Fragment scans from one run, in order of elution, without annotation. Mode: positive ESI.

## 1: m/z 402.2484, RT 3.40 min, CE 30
+++ (> 33 %): 88.1120; 96.9291; 97.0641; 102.1276; 184.0740; 283.2613

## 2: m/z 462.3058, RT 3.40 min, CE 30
+++ (> 33 %): 60.9884; 88.1123; 102.1273; 115.0757; 123.0803; 123.1167; 212.7816; 223.0627; 299.0587; 370.7600

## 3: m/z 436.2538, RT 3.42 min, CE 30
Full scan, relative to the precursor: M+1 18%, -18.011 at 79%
+++ (> 33 %): 74.0961; 90.9251; 99.0437; 113.0593

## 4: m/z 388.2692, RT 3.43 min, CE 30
+++ (> 33 %): 88.1121; 184.0717
++ (8–33 %): 58.4853; 98.5380

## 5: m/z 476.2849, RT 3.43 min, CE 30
+++ (> 33 %): 59.0606; 88.1116; 90.9148; 102.1282; 113.0598; 123.0808; 123.1168

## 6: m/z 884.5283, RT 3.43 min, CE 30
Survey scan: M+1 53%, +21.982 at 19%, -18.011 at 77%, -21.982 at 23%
+++ (> 33 %): 184.0732

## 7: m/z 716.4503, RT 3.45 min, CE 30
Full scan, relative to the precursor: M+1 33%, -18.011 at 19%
+++ (> 33 %): 184.0731
+ (≤ 8 %): 716.4474

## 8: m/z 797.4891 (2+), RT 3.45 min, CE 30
+++ (> 33 %): 184.0730; 216.1230; 797.4890
++ (8–33 %): 166.1599; 202.1074; 285.1808; 346.1511; 690.4282; 1409.8053; 1410.8090

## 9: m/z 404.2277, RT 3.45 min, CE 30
+++ (> 33 %): 60.0809; 76.0939; 88.1122; 99.0438; 111.0797; 113.0596; 115.0753; 123.1164; 243.7786

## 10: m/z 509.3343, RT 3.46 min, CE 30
+++ (> 33 %): 368.2873; 466.2920
++ (8–33 %): 104.1065; 184.0735; 367.2851
+ (≤ 8 %): 95.0852; 346.3328; 369.2896; 448.2837; 509.3387

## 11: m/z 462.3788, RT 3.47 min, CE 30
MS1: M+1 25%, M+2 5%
+++ (> 33 %): 60.9052; 88.1122; 95.0855; 95.9862; 101.0595; 102.1276; 123.0793; 144.1025

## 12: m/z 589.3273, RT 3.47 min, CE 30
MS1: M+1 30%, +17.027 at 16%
+++ (> 33 %): 102.0910; 123.1168; 140.7503

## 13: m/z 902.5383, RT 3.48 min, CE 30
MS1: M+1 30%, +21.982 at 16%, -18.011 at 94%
+++ (> 33 %): 184.0731

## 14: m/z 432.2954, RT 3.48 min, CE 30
+++ (> 33 %): 88.1120
++ (8–33 %): 119.0851; 135.0812; 391.1787

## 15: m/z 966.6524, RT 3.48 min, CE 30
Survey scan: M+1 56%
+++ (> 33 %): 184.0731
++ (8–33 %): 114.0155; 152.9117; 174.9380; 211.0895; 242.9669; 323.9850; 518.3835; 577.9034; 762.1357

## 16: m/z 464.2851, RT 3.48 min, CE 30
+++ (> 33 %): 88.1118; 171.1383; 192.9944; 212.9313

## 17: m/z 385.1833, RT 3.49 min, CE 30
+++ (> 33 %): 55.9393; 59.0602; 88.1119; 97.0647; 99.0432; 109.0643; 123.0424; 139.8835; 156.0868; 287.7673

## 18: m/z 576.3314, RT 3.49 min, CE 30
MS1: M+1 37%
+++ (> 33 %): 119.0853
++ (8–33 %): 133.0646; 263.1275

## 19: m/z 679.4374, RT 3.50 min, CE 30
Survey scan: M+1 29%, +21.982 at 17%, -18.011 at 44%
+++ (> 33 %): 184.0731
++ (8–33 %): 185.0770; 679.4351

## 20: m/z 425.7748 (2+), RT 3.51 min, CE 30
+++ (> 33 %): 123.1171; 284.6844; 384.7337; 425.7744
++ (8–33 %): 109.1003; 111.1168; 184.1348; 202.1082; 285.1858; 413.8784

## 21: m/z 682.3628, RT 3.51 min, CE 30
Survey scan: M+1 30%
+++ (> 33 %): 184.0726; 581.2457; 637.3071
++ (8–33 %): 88.1118; 131.0327; 499.3408; 525.1808; 534.3647; 565.7770

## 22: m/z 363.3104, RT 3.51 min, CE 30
+++ (> 33 %): 78.8698; 97.0647; 109.1014; 184.0731; 247.0642

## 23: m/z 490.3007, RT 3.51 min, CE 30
+++ (> 33 %): 63.0620; 68.7725; 88.1121; 90.5788; 106.7256
++ (8–33 %): 53.2387; 327.4424

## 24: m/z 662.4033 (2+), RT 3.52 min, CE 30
+++ (> 33 %): 184.0731
++ (8–33 %): 216.1227; 662.4070
+ (≤ 8 %): 555.3486

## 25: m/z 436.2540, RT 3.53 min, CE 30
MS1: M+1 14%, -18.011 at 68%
+++ (> 33 %): 60.6325; 63.8103; 97.0646; 99.0441; 123.2081; 137.7503; 139.7469; 170.6312

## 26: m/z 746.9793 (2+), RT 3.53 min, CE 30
+++ (> 33 %): 184.0731; 746.9788
++ (8–33 %): 184.1687; 216.1226
+ (≤ 8 %): 185.0775; 202.1080; 285.1807; 498.3323; 1195.7511; 1309.7931

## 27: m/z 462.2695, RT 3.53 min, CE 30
+++ (> 33 %): 74.0963; 88.1120; 92.1086; 95.0852; 123.0802; 312.9006
++ (8–33 %): 78.0479; 192.1252; 194.7895

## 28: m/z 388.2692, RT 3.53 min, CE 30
+++ (> 33 %): 88.1118
++ (8–33 %): 51.7528; 68.7434; 102.7395; 161.0282

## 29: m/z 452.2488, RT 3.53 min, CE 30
+++ (> 33 %): 89.0597; 133.0862; 239.1493
++ (8–33 %): 73.8892; 255.7875; 290.2199

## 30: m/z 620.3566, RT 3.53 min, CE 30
+++ (> 33 %): 184.0731

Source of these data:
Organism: Caenorhabditis elegans
Acquired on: Thermo Orbitrap ID-X Tribrid
Sample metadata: medium: NGM plates with OP50, 51 mM NaCl; method: positive mode lipidomics, C18; time: day 1 adult; genotype: osm-8(dr170) mutant; material: whole worms (day 1 adults); chromatography: Reversed phase; Thermo Accucore Vanquish C18+ UHPLC (100 x 2.1mm, 1.5um)
Study: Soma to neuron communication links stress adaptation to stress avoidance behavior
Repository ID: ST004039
